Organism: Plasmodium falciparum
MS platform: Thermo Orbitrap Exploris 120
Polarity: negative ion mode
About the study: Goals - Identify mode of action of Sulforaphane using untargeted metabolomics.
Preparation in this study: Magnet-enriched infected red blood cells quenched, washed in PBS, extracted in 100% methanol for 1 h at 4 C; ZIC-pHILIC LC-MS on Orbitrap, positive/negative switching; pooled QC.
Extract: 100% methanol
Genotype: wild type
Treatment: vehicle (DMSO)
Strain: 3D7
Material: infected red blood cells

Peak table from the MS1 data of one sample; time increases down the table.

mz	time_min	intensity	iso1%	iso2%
367.224	3.21	8.3e4	-	-
141.092	3.23	1.5e5	-	-
478.294	3.23	1.5e5	-	-
227.093	3.23	8.3e4	-	-
667.543	3.23	7.4e4	-	-
568.362	3.23	7.0e4	-	-
226.181	3.24	5.9e5	-	-
177.092	3.24	1.2e5	-	-
199.145	3.24	8.6e4	-	-
557.329	3.24	7.5e4	-	-
452.278	3.26	2.3e5	27	-
164.072	3.26	1.4e5	-	-
284.114	3.26	1.3e5	-	-
542.347	3.26	8.3e4	-	-
1037.778	3.26	7.3e4	-	-
247.155	3.27	1.7e5	-	-
672.630	3.27	8.3e4	-	-
341.114	3.27	6.9e4	-	-
82.729	3.27	6.7e4	-	-
238.108	3.29	4.3e5	12	-
224.093	3.29	3.4e5	-	-
448.307	3.29	2.2e5	26	-
163.076	3.29	1.9e5	-	-
283.256	3.29	1.8e5	-	-
212.166	3.29	1.5e5	-	-
703.512	3.29	1.4e5	-	-
155.108	3.29	1.0e5	-	-
197.118	3.29	8.5e4	-	-
128.035	3.29	7.9e4	-	-
267.114	3.29	6.1e4	-	-
116.072	3.29	6.0e4	-	-
205.160	3.30	5.4e5	18	-
391.285	3.30	1.7e5	-	-
741.499	3.32	2.8e5	21	-
872.659	3.32	8.4e4	-	-
189.132	3.32	7.7e4	-	-
955.689	3.33	1.9e5	52	-
137.027	3.33	1.7e5	-	-
271.166	3.33	1.7e5	-	-
526.315	3.33	1.4e5	-	-
969.705	3.33	1.3e5	-	-
797.564	3.33	7.8e4	-	-
214.181	3.33	7.3e4	-	-
79.276	3.33	6.7e4	-	-
724.500	3.33	6.5e4	-	-
255.114	3.35	3.9e5	-	-
268.083	3.35	1.5e5	-	-
331.130	3.35	1.5e5	-	-
75.278	3.35	1.4e5	-	-
228.160	3.36	4.8e5	-	-
243.171	3.36	2.7e5	-	-
590.331	3.36	1.6e5	-	-
300.193	3.36	1.5e5	-	-
185.118	3.36	1.5e5	-	-
197.082	3.36	1.4e5	-	-
343.130	3.36	9.7e4	-	-
82.167	3.36	9.6e4	-	-
93.020	3.36	8.5e4	-	-
316.657	3.38	5.7e5	-	-
189.113	3.38	4.7e5	-	-
468.246	3.38	4.7e5	-	-
229.156	3.38	4.7e5	-	-
254.103	3.38	4.0e5	-	-
240.088	3.38	3.6e5	-	-
214.145	3.38	3.5e5	-	-
407.280	3.38	3.4e5	-	-
287.150	3.38	3.4e5	-	-
394.209	3.38	3.0e5	-	-
157.087	3.38	2.7e5	-	-
408.225	3.38	2.7e5	-	-
257.151	3.38	2.6e5	-	-
464.302	3.38	2.5e5	-	-
199.098	3.38	2.5e5	-	-
187.097	3.38	2.0e5	-	-
413.241	3.38	2.0e5	-	-
183.103	3.38	1.8e5	-	-
639.344	3.38	1.8e5	-	-
213.113	3.38	1.6e5	-	-
201.113	3.38	1.6e5	-	-
648.337	3.38	1.5e5	-	-
215.092	3.38	1.5e5	-	-
301.166	3.38	1.3e5	-	-
257.139	3.38	1.3e5	-	-
81.059	3.38	1.3e5	-	-
217.108	3.38	1.3e5	-	-
285.134	3.38	1.3e5	-	-
203.129	3.38	1.3e5	-	-
196.061	3.38	1.2e5	-	-
159.066	3.38	1.2e5	-	-
771.568	3.38	1.1e5	-	-
269.103	3.38	1.1e5	-	-
225.113	3.38	1.0e5	-	-
110.025	3.38	8.7e4	-	-
169.087	3.38	8.7e4	-	-
125.899	3.38	8.6e4	-	-
224.056	3.38	7.1e4	-	-
688.331	3.39	5.4e5	36	-
454.231	3.39	5.1e5	-	-
498.257	3.39	5.0e5	-	-
227.129	3.39	3.4e5	-	-
